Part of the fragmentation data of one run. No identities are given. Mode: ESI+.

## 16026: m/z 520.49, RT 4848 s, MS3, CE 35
264.3047 <100> 282.2948 <12> 355.2188 <3> 461.7110 <12> 490.4734 <14>
492.0676 <5> 502.3583 <71>

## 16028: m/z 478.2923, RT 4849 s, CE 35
263.2863 <3> 337.4061 <77> 417.1983 <7> 460.2439 <100>

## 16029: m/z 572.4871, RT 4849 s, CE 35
299.2162 <26> 327.2147 <53> 355.3246 <9> 383.4026 <33> 411.1533 <18>
439.4622 <100> 466.4272 <3>

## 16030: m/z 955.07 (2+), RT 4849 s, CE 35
622.4133 <10> 682.9957 <11> 810.1470 <10> 818.9870 <42> 937.3476 <15>
1364.4064 <13> 1479.8868 <12> 1636.9452 <31> 1871.5090 <10> 1877.8195 <32>
1884.6683 <22> 1896.5819 <11> 1904.4076 <100> 1907.7908 <9>

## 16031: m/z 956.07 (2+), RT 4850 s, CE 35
337.4166 <16> 460.2610 <21> 478.3273 <100> 683.2737 <32> 683.9350 <19>
819.4046 <56> 820.1691 <17> 882.5854 <22> 1480.8104 <20> 1636.8932 <13>
1637.8300 <20> 1638.9642 <13> 1853.5964 <34> 1857.7020 <13>

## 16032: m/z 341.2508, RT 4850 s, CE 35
247.1494 <6> 305.3121 <4> 323.3562 <100>

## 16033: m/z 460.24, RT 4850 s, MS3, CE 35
151.2841 <3> 155.0539 <4> 175.0651 <6> 245.1520 <25> 263.2416 <91>
306.4454 <28> 337.2083 <9> 417.2569 <100> 442.8103 <7>

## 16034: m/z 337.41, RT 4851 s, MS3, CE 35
105.0058 <41> 107.0272 <25> 118.9208 <48> 121.0205 <38> 122.8396 <27>
133.1617 <32> 135.1453 <36> 136.9734 <27> 149.0605 <38> 163.1169 <26>
175.2255 <51> 245.3250 <100> 263.2772 <83> 319.3028 <43>

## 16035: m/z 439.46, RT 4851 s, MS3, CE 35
154.7403 <100> 211.1636 <64> 231.9227 <73> 338.9152 <77>

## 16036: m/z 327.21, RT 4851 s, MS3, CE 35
95.0733 <5> 99.2622 <10> 126.7474 <17> 154.9547 <100>

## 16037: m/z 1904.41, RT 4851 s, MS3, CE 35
1609.8500 <8> 1722.5065 <16> 1738.9158 <13> 1753.8162 <10> 1828.2133 <11>
1875.9308 <100> 1879.6720 <8> 1885.7991 <15> 1887.4557 <8> 1888.8016 <11>
1890.2936 <28> 1896.2430 <8> 1897.8142 <8> 1902.8474 <16>

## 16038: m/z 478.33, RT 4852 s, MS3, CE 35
337.0977 <38> 337.7290 <9> 460.2865 <100>

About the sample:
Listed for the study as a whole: food metagenome, blank sample
Mass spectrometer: LTQ-FT (Thermo Fisher Scientific)
This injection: organism: food metagenome; food: Cheese (Parmesan)
Dataset: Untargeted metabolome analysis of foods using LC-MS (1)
